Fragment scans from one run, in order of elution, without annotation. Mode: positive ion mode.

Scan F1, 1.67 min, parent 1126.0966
118.0373 0.143; 125.0517 0.080; 129.0771 0.064; 137.0141 0.100; 146.0266 0.085
147.0914 0.087; 148.1060 0.064; 188.0476 0.545; 189.0501 0.122; 191.9784 0.084
203.1187 0.104; 205.0759 1.000; 206.0802 0.323; 291.0562 0.081; 357.0742 0.072
386.1169 0.065; 390.1116 0.068; 413.1652 0.109; 425.2167 0.081; 503.1102 0.072
541.1562 0.077; 547.2498 0.069; 600.7006 0.064; 607.2030 0.076; 613.3317 0.064
684.1976 0.071; 922.0144 0.252; 980.1971 0.072

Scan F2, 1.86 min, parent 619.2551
74.9054 0.562; 102.0188 0.562; 129.0718 0.579; 131.0568 0.512; 168.0319 0.562
172.0531 0.636; 198.0625 0.496; 198.0811 0.562; 210.0567 0.512; 211.1676 0.479
213.1048 0.471; 215.1169 0.521; 217.0632 1.000; 217.1024 0.587; 229.0954 0.521
246.1286 0.488; 246.1570 0.496; 247.0510 0.545; 289.1058 0.545; 343.2216 0.521
357.1606 0.529; 362.1334 0.479; 372.2549 0.537; 396.1819 0.479; 427.2154 0.504
526.2082 0.529; 616.3040 0.661; 617.2990 0.488

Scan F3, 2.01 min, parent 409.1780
75.9695 0.139; 105.9908 0.096; 107.0519 0.091; 112.0089 0.133; 118.0308 0.162
120.0475 0.273; 126.0228 0.089; 130.0368 0.108; 133.0149 0.093; 136.0082 0.128
137.0118 0.104; 143.0586 0.089; 144.0506 0.273; 146.0327 0.252; 147.0347 0.108
147.0722 0.091; 159.0621 0.093; 169.0386 0.093; 170.0353 0.140; 182.0766 0.096
188.0495 1.000; 189.0525 0.165; 205.0744 0.091; 213.1023 0.093; 246.0573 0.115
298.0919 0.091; 324.1044 0.108; 349.1548 0.101

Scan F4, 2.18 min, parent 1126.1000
121.1644 0.061; 142.0401 0.070; 145.8546 0.093; 146.0273 0.059; 188.0473 0.460
188.0838 0.077; 189.0546 0.235; 189.9507 0.081; 205.0755 1.000; 206.0806 0.116
231.0889 0.070; 257.1220 0.065; 291.0552 0.077; 293.0982 0.061; 317.0884 0.064
373.3642 0.060; 457.1855 0.070; 475.1508 0.071; 528.2029 0.073; 570.2457 0.070
583.2166 0.064; 589.1221 0.076; 599.2447 0.068; 712.1296 0.092; 922.0078 0.193
923.0163 0.075; 981.6167 0.076; 982.3331 0.072

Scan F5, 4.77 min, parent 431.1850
96.9900 0.100; 100.0394 0.113; 119.0029 0.143; 120.0518 0.097; 121.0324 0.172
130.0776 0.103; 133.0372 0.110; 137.0149 0.217; 147.0529 0.091; 175.0891 0.089
196.0688 0.091; 197.0751 0.097; 215.1210 0.095; 222.0845 0.091; 234.0908 0.092
247.1376 0.112; 259.1740 0.098; 260.1453 0.130; 265.1342 0.095; 265.1568 0.092
281.1302 0.091; 282.0743 0.097; 301.0305 0.097; 315.0846 0.107; 339.2520 0.106
375.1200 0.205; 400.4592 0.091; 431.1879 1.000

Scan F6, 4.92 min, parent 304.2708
79.0140 0.047; 85.0619 0.045; 88.0385 0.185; 89.0433 0.050; 96.1340 0.043
99.0790 0.053; 100.0414 0.045; 113.0298 0.053; 117.0413 0.045; 118.0536 0.226
133.0355 0.045; 134.0742 0.045; 149.1119 0.044; 167.0617 0.042; 194.0667 0.051
227.0479 0.047; 231.8028 0.041; 242.2367 0.046; 243.2276 0.051; 255.7944 0.041
256.2471 1.000; 256.2938 0.056; 257.2514 0.167; 258.2505 0.041; 284.1448 0.041
286.2531 0.050; 299.3082 0.043; 304.2690 0.247

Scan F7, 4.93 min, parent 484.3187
80.9116 0.170; 110.0393 0.138; 119.0158 0.155; 120.0441 0.131; 126.0275 0.140
127.0609 0.149; 128.0378 0.142; 137.0700 0.134; 139.0582 0.159; 156.0821 0.162
160.9862 0.119; 171.0557 0.129; 186.0959 0.138; 191.0631 0.164; 191.1556 0.129
212.0832 0.134; 244.2496 0.179; 254.9112 0.147; 269.1581 0.185; 289.0518 0.127
289.3155 0.123; 290.1514 0.131; 298.7994 0.121; 337.0964 0.256; 337.9057 0.144
355.1648 0.149; 430.1873 0.142; 484.3159 1.000

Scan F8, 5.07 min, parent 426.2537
84.0433 0.161; 93.0357 0.123; 98.0700 0.173; 98.9622 0.150; 112.9599 0.148
114.0722 0.126; 125.0116 0.155; 128.0355 0.123; 133.0332 0.126; 135.0498 0.137
139.0874 0.135; 151.0459 0.152; 154.9823 0.224; 161.0719 0.146; 183.1027 0.126
211.1860 0.166; 212.1075 0.128; 249.0005 0.144; 254.2319 0.233; 255.2334 0.141
255.2667 0.144; 276.1091 0.146; 285.2279 1.000; 286.2304 0.204; 344.8956 0.148
347.1477 0.152; 349.3068 0.132; 402.3507 0.130

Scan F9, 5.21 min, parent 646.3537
84.9923 0.137; 85.0473 0.122; 97.0664 0.127; 106.0380 0.130; 133.0609 0.112
133.0838 0.122; 143.0920 0.212; 151.1219 0.127; 162.0502 0.318; 177.0970 0.118
203.0311 0.169; 214.1017 0.117; 217.1257 0.151; 230.1231 0.112; 233.1489 0.122
244.0781 0.118; 246.0762 0.115; 264.9941 0.147; 275.2546 0.144; 283.0046 0.371
311.1152 0.223; 313.2620 1.000; 314.2628 0.328; 323.7612 0.113; 335.2122 0.154
437.1845 0.178; 497.2377 0.115; 644.2793 0.196

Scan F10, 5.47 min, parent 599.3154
50.9164 0.077; 84.0488 0.072; 95.0481 0.109; 98.9523 0.076; 99.0097 0.069
109.0632 0.060; 111.0839 0.083; 151.0435 0.066; 158.0856 0.062; 164.1347 0.078
171.0505 0.062; 184.0456 0.065; 186.0579 0.061; 190.1289 0.063; 229.1376 0.064
244.7585 0.070; 261.0216 0.061; 265.2343 0.144; 291.8096 0.066; 339.2774 1.000
340.2832 0.219; 341.2843 0.059; 342.2757 0.067; 357.1719 0.063; 358.2021 0.068
423.3454 0.066; 432.8054 0.075; 469.2111 0.071

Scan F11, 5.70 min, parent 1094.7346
104.0163 0.074; 166.0276 0.081; 285.3390 0.098; 421.3475 0.071; 422.2866 0.068
438.2924 1.000; 438.3378 0.160; 439.2907 0.435; 440.2066 0.067; 440.2963 0.093
441.3109 0.077; 441.9643 0.074; 461.2656 0.094; 468.2899 0.069; 480.3058 0.146
481.3369 0.093; 522.3435 0.111; 616.1724 0.077; 704.5689 0.072; 756.5494 0.101
757.5394 0.076; 771.6119 0.068; 778.5576 0.091; 793.5866 0.111; 875.5939 0.241
876.5842 0.205; 877.5880 0.094; 966.5341 0.072

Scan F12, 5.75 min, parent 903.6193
154.9868 0.060; 172.9940 0.071; 198.0288 0.058; 266.2690 0.060; 284.2824 0.121
292.2834 0.037; 327.2723 0.053; 328.2875 0.036; 364.2489 0.049; 390.2713 0.036
420.2780 0.062; 421.2721 0.074; 423.2775 0.142; 438.2896 0.857; 439.2916 0.167
440.2986 0.059; 446.2964 0.109; 447.3008 0.039; 448.3107 0.083; 449.3186 0.047
464.3063 1.000; 464.3788 0.037; 465.3091 0.287; 466.3214 0.472; 467.3249 0.098
468.3044 0.168; 469.3063 0.037; 627.5294 0.062

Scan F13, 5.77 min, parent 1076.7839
233.1334 0.049; 235.0863 0.042; 283.0733 0.047; 460.2554 0.069; 464.3059 0.134
465.3083 0.046; 465.3649 0.044; 486.2918 0.129; 528.2896 0.043; 614.4299 0.044
684.7487 0.043; 697.4733 0.080; 699.4850 0.042; 734.5628 0.048; 735.3331 0.044
754.5342 0.066; 755.5338 0.047; 756.5486 1.000; 756.6403 0.047; 756.6884 0.060
757.5532 0.456; 758.5599 0.154; 759.5559 0.042; 760.6075 0.042; 781.5467 0.066
782.5623 0.138; 783.5623 0.080; 783.5766 0.082

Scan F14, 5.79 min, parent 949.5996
138.1125 0.035; 154.9798 0.068; 172.9956 0.061; 207.0899 0.039; 292.2840 0.044
293.2892 0.070; 310.2973 0.044; 341.2851 0.035; 425.2333 0.041; 438.2934 0.107
439.2910 0.075; 443.2436 0.251; 444.2431 0.053; 446.2967 0.042; 464.3073 0.600
465.3084 0.188; 468.3060 0.050; 482.3432 0.041; 486.2886 1.000; 486.3544 0.054
487.2927 0.264; 488.2997 0.093; 490.2797 0.074; 530.3419 0.037; 628.4295 0.053
629.4366 0.041; 945.5637 0.060; 946.5631 0.036

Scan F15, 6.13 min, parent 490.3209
81.0386 0.048; 119.0571 0.060; 135.0510 0.079; 145.9695 0.109; 159.0671 0.052
163.0894 0.058; 176.9688 0.454; 177.9754 0.083; 178.9746 0.063; 194.9787 0.073
226.2305 0.054; 314.1747 0.056; 323.9863 0.054; 354.4047 0.049; 365.2924 0.075
366.2933 0.079; 367.3067 0.104; 368.3102 0.102; 427.2515 0.106; 429.2682 0.065
445.2613 1.000; 446.2633 0.204; 447.2773 0.572; 448.2799 0.141; 449.2885 0.060
488.3298 0.058; 488.3759 0.079; 490.3167 0.050

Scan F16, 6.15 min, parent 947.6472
141.9978 0.030; 198.0303 0.032; 216.0412 0.063; 310.2957 0.036; 312.3105 0.060
322.0287 0.028; 341.2938 0.378; 342.2974 0.087; 421.2579 0.063; 422.2632 0.031
423.2745 0.038; 424.2878 0.042; 425.2906 0.027; 445.2612 0.056; 448.3082 0.091
449.3194 0.033; 464.3044 0.173; 465.3136 0.091; 466.3217 0.709; 467.3258 0.290
468.3345 0.060; 482.3177 1.000; 483.3224 0.286; 484.3196 0.085; 486.1241 0.034
488.3021 0.133; 489.3083 0.060; 490.3164 0.070

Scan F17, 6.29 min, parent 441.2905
79.0140 0.065; 84.9898 0.093; 88.0351 0.080; 91.0212 0.111; 98.9505 0.088
100.0414 0.066; 105.0370 0.069; 107.0520 0.065; 109.0633 0.088; 112.9643 0.090
124.0465 0.084; 154.9820 0.107; 157.1222 0.084; 161.1097 0.069; 197.0333 0.069
200.1264 0.065; 201.0669 0.070; 207.0422 0.093; 248.1576 0.074; 253.2350 0.066
289.2954 0.089; 297.2826 0.076; 325.1183 0.094; 372.1709 0.074; 378.3054 0.070
402.2236 0.065; 423.3990 0.065; 441.2881 1.000

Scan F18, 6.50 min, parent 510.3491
79.0175 0.076; 81.0296 0.078; 89.0211 0.065; 98.9478 0.111; 109.0713 0.066
135.0891 0.088; 146.8142 0.082; 149.1094 0.068; 153.1006 0.071; 154.9858 0.101
164.9942 0.070; 172.9970 0.081; 184.0483 0.065; 195.0955 0.081; 223.0364 0.072
223.1492 0.070; 282.3045 0.095; 306.8042 0.073; 338.3285 0.297; 341.2921 0.152
342.2920 0.069; 369.3259 1.000; 369.3795 0.103; 370.3288 0.359; 371.2467 0.069
468.4103 0.125; 476.3430 0.066; 508.5738 0.698

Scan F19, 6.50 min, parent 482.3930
82.0317 0.026; 136.9745 0.029; 140.0800 0.028; 154.9860 0.026; 181.9209 0.036
193.2393 0.033; 194.0972 0.087; 195.0955 0.033; 198.9999 0.038; 206.0955 0.081
234.1301 0.027; 264.1895 0.035; 272.1459 0.031; 308.3178 0.084; 309.3163 0.058
311.2110 0.031; 326.2767 0.034; 327.3303 0.034; 339.2722 0.054; 341.2925 0.037
394.2808 0.028; 406.3057 0.028; 425.6635 0.027; 465.3348 0.036; 480.3784 0.065
480.4186 0.028; 480.5418 0.135; 482.3925 1.000

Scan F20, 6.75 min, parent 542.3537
95.0452 0.065; 96.9860 0.056; 99.0414 0.059; 113.0636 0.057; 115.0769 0.056
120.9370 0.073; 141.0433 0.060; 145.9703 0.138; 176.9680 0.494; 178.9831 0.074
188.0509 0.060; 194.9806 0.095; 195.9769 0.073; 213.0949 0.076; 220.0114 0.056
297.2687 0.055; 298.3563 0.074; 343.7707 0.083; 372.3412 0.060; 419.3359 0.157
421.3658 0.092; 481.2942 0.144; 499.3086 1.000; 500.3160 0.361; 501.3280 0.108
502.3181 0.065; 523.7533 0.059; 542.3555 0.278

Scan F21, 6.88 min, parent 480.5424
95.0491 0.088; 97.0272 0.086; 116.0753 0.092; 125.1006 0.078; 144.0496 0.073
144.0734 0.084; 154.9836 0.078; 177.0678 0.070; 177.1419 0.073; 204.0435 0.097
206.0991 0.080; 231.0135 0.070; 233.1184 0.073; 244.2519 0.093; 267.1190 0.088
270.2049 0.074; 285.7086 0.076; 290.2700 0.076; 301.1581 0.106; 339.1458 0.071
340.1973 0.077; 341.2909 0.104; 423.3356 0.081; 445.9857 0.100; 464.4136 0.076
464.5182 0.090; 478.5219 0.076; 480.5430 1.000

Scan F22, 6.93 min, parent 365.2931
45.9258 0.255; 85.0638 0.336; 91.0174 0.208; 94.0070 0.228; 95.0491 0.174
98.0682 0.185; 98.9484 0.228; 105.0370 0.232; 113.0658 0.182; 121.0638 0.255
123.0850 0.251; 125.9517 0.189; 133.0562 0.193; 182.0579 0.228; 185.1154 0.220
228.0767 0.332; 248.2045 0.220; 281.1869 0.232; 282.2614 0.185; 307.2922 0.297
320.3219 0.193; 322.1355 0.201; 328.7631 0.178; 329.2824 0.178; 348.3497 0.398
350.3595 0.216; 363.2939 0.224; 365.2915 1.000

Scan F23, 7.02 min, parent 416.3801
93.0363 0.024; 95.0491 0.046; 109.0663 0.024; 117.0263 0.057; 118.0265 0.023
118.9941 0.020; 121.0812 0.024; 122.0660 0.050; 135.0614 0.027; 135.0909 0.025
150.0643 0.214; 151.0710 0.158; 152.0820 0.031; 162.0703 0.026; 164.0827 0.029
207.1050 0.025; 211.0723 0.021; 213.0729 0.021; 262.8793 0.021; 265.2414 0.046
270.7999 0.022; 326.1727 0.025; 339.2798 0.021; 379.3614 0.024; 381.2868 0.038
382.2967 0.021; 414.3953 0.031; 416.3810 1.000

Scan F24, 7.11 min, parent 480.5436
81.9958 0.037; 84.9947 0.039; 85.0598 0.048; 89.0399 0.042; 96.0620 0.043
98.9465 0.039; 109.0695 0.040; 162.1059 0.040; 194.0945 0.044; 196.1079 0.037
228.2539 0.053; 235.1476 0.035; 242.2685 0.038; 244.9921 0.034; 256.2813 0.050
264.2519 0.075; 270.2650 0.065; 270.3227 0.044; 288.2752 0.034; 329.1526 0.041
360.2484 0.039; 380.3381 0.035; 412.8303 0.034; 436.3159 0.036; 439.3024 0.037
439.4691 0.038; 461.0740 0.037; 480.5444 1.000

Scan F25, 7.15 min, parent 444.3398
86.0590 0.045; 87.0637 0.045; 96.0327 0.046; 119.0571 0.044; 122.0309 0.176
136.0686 0.047; 138.0659 0.051; 147.0554 0.045; 165.0659 0.244; 177.0758 0.059
178.1012 0.045; 188.0948 0.051; 193.0571 0.045; 225.0229 0.047; 253.1622 0.045
297.1168 0.063; 366.3061 0.043; 374.3600 0.044; 383.2942 0.045; 384.3167 1.000
385.3174 0.200; 385.3623 0.043; 386.3224 0.068; 426.3272 0.139; 427.3350 0.042
441.3428 0.047; 442.2699 0.047; 442.3634 0.060

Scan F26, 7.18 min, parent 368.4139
88.0369 0.084; 91.0193 0.066; 95.0511 0.141; 105.0410 0.071; 111.1037 0.088
122.0767 0.080; 123.0850 0.076; 132.0490 0.060; 133.0560 0.060; 133.0723 0.085
137.1073 0.133; 147.0722 0.065; 158.0332 0.072; 161.1124 0.083; 183.1702 0.079
184.1024 0.070; 239.2966 0.065; 256.2462 0.124; 279.0938 0.081; 314.3298 0.076
319.3370 0.078; 324.3159 0.067; 325.1396 0.076; 325.3081 0.080; 348.9283 0.074
366.3245 0.063; 366.4174 0.101; 368.4149 1.000

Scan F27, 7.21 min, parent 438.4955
93.0359 0.056; 98.9505 0.046; 117.1103 0.038; 120.0486 0.072; 121.0748 0.044
133.0517 0.054; 163.1353 0.050; 172.0585 0.045; 198.9806 0.044; 226.0756 0.039
227.0631 0.040; 235.2025 0.040; 242.2665 0.075; 242.2923 0.045; 248.1013 0.038
251.1041 0.038; 254.9242 0.059; 272.0580 0.037; 290.9989 0.042; 292.1497 0.048
326.3383 0.049; 341.3169 0.038; 381.1684 0.036; 418.3018 0.042; 434.3790 0.050
436.3166 0.050; 436.4365 0.049; 438.4966 1.000

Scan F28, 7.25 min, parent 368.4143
87.0044 0.091; 88.0370 0.102; 91.0118 0.124; 93.0301 0.095; 102.0544 0.123
105.0382 0.133; 110.0707 0.133; 111.0430 0.112; 119.0522 0.130; 120.0530 0.121
121.0704 0.112; 130.0527 0.089; 135.0893 0.091; 144.1112 0.219; 145.0705 0.116
173.1112 0.098; 175.1235 0.093; 217.1730 0.093; 244.2024 0.098; 270.1953 0.096
282.2615 0.117; 316.2963 0.093; 321.3226 0.100; 324.3374 0.124; 325.3180 0.233
330.0009 0.091; 366.3986 0.102; 368.4153 1.000

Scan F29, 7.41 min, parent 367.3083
95.0491 0.397; 96.0443 0.590; 98.0484 0.461; 108.0562 1.000; 120.0506 0.680
135.1030 0.756; 238.1016 0.577; 253.0577 0.385; 270.0480 0.487; 282.3003 0.641
283.2975 0.474; 316.7982 0.308; 324.1616 0.564; 324.3071 0.590; 324.3657 0.513
325.3152 0.910; 326.3271 0.321; 334.3375 0.936; 347.0664 0.756; 352.3398 0.808
365.1891 0.423; 367.3120 0.500

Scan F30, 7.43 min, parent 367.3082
110.0040 0.493; 111.0472 0.831; 113.0510 0.506; 121.0332 0.792; 145.1113 0.779
146.0685 0.571; 147.0868 0.805; 156.0425 0.662; 159.0673 1.000; 162.0755 0.675
163.1178 0.649; 176.1828 0.766; 179.0844 0.675; 184.1646 0.532; 187.0765 0.636
195.9604 0.442; 211.0783 0.727; 220.2013 0.520; 254.0773 0.338; 254.1185 0.455
278.2677 0.844; 282.3016 0.779; 296.1458 0.688; 324.3103 0.818; 324.3625 0.468
325.3156 0.740; 330.2971 0.416; 367.3086 0.416

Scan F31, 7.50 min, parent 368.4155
64.9105 0.035; 80.0339 0.073; 93.9396 0.052; 127.8311 0.033; 133.0680 0.034
140.0732 0.048; 147.0941 0.029; 150.1117 0.044; 168.9071 0.034; 184.0575 0.046
200.1125 0.043; 211.1246 0.046; 213.0878 0.046; 222.0936 0.050; 230.1176 0.045
254.2708 0.037; 268.0730 0.052; 283.3148 0.048; 324.3089 0.040; 325.3121 0.041
326.7947 0.041; 334.3490 0.037; 344.1584 0.041; 352.0513 0.051; 352.3486 0.082
353.3447 0.030; 366.3074 0.032; 368.4157 1.000

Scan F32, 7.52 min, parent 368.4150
63.0286 0.023; 94.0302 0.028; 136.0525 0.028; 137.0702 0.030; 164.0407 0.025
174.9815 0.026; 193.0960 0.033; 195.9466 0.021; 213.0994 0.022; 230.1232 0.023
230.1685 0.024; 234.2919 0.031; 241.1797 0.022; 245.2133 0.031; 247.7227 0.022
261.2577 0.029; 262.1357 0.021; 279.0278 0.037; 286.2907 0.036; 307.1880 0.031
324.3132 0.025; 349.1218 0.020; 349.7722 0.020; 352.3456 0.027; 353.2049 0.021
353.3350 0.022; 355.3827 0.027; 368.4165 1.000

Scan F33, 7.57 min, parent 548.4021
83.0463 0.073; 98.9484 0.077; 109.0697 0.070; 124.0863 0.071; 127.0408 0.062
135.9989 0.087; 154.9834 0.132; 156.0921 0.068; 157.0898 0.070; 165.1552 0.072
177.0837 0.074; 177.9711 0.066; 201.1232 0.062; 267.8213 0.061; 306.3032 0.100
307.0900 0.063; 308.2443 0.064; 323.1853 0.062; 376.3832 1.000; 377.3871 0.431
394.3935 0.391; 395.4005 0.116; 396.4017 0.071; 508.4217 0.068; 530.3959 0.077
532.4031 0.072; 546.5435 0.100; 548.4035 0.222

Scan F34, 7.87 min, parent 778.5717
47.9775 0.191; 78.9433 0.179; 124.9716 0.207; 133.0699 0.227; 147.0986 0.176
154.9811 0.338; 184.0518 1.000; 242.1744 0.194; 247.1249 0.191; 263.2210 0.179
337.2625 0.254; 361.2605 0.720; 362.2646 0.350; 377.2911 0.400; 378.2966 0.184
379.3022 0.197; 381.3196 0.355; 387.2786 0.587; 388.2841 0.242; 401.3300 0.186
418.3109 0.207; 599.5036 0.199; 602.6949 0.186; 637.5496 0.317; 639.5796 0.189
640.5721 0.209; 721.4919 0.222; 733.5012 0.229

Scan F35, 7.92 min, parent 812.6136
111.9330 0.053; 129.0725 0.062; 184.0503 1.000; 185.0494 0.080; 192.0278 0.056
199.1597 0.057; 201.1060 0.063; 207.9813 0.083; 214.1362 0.056; 229.1615 0.065
259.0732 0.056; 264.2831 0.060; 339.2735 0.058; 367.2698 0.062; 401.3383 0.053
413.2527 0.158; 416.7528 0.064; 469.2280 0.058; 500.7404 0.055; 502.7532 0.065
504.3326 0.066; 533.4880 0.069; 540.7120 0.053; 627.5278 0.115; 719.8258 0.053
735.8072 0.057; 776.1019 0.073; 808.5838 0.073

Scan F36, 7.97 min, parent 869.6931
102.0161 0.113; 135.8922 0.165; 171.7923 0.115; 173.0533 0.148; 186.0686 0.132
187.0816 0.152; 200.1185 0.113; 223.0987 0.136; 233.1151 0.115; 284.1681 0.117
286.1252 0.115; 295.1505 0.111; 337.1969 0.130; 355.1682 0.113; 442.1523 0.132
467.8296 0.130; 469.3578 1.000; 470.3596 0.125; 507.2519 0.136; 516.4402 0.132
536.8039 0.138; 560.8189 0.134; 573.2828 0.146; 650.3394 0.132; 689.8193 0.113
712.7924 0.121; 775.6037 0.152; 837.0934 0.128

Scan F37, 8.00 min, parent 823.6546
120.0592 0.145; 129.0703 0.143; 132.9574 0.120; 136.0475 0.117; 200.1120 0.117
210.1833 0.120; 211.0894 0.164; 218.1317 0.130; 251.0859 0.124; 273.0913 0.115
311.3370 0.130; 341.2060 0.151; 421.1105 0.124; 422.2951 0.189; 423.3131 1.000
424.3140 0.264; 434.2348 0.197; 439.3006 0.124; 440.3118 0.168; 441.3267 0.778
442.3329 0.138; 443.3206 0.132; 500.8160 0.115; 527.1156 0.122; 538.3615 0.128
538.9244 0.132; 583.9075 0.120; 742.8771 0.126

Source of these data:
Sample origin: Homo sapiens
Mass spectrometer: maXis
Sample: material: sputum; method: C18 reversed-phase, positive ESI, maXis qTOF
Study: Cross Sectional CF Sputum Samples
Accession: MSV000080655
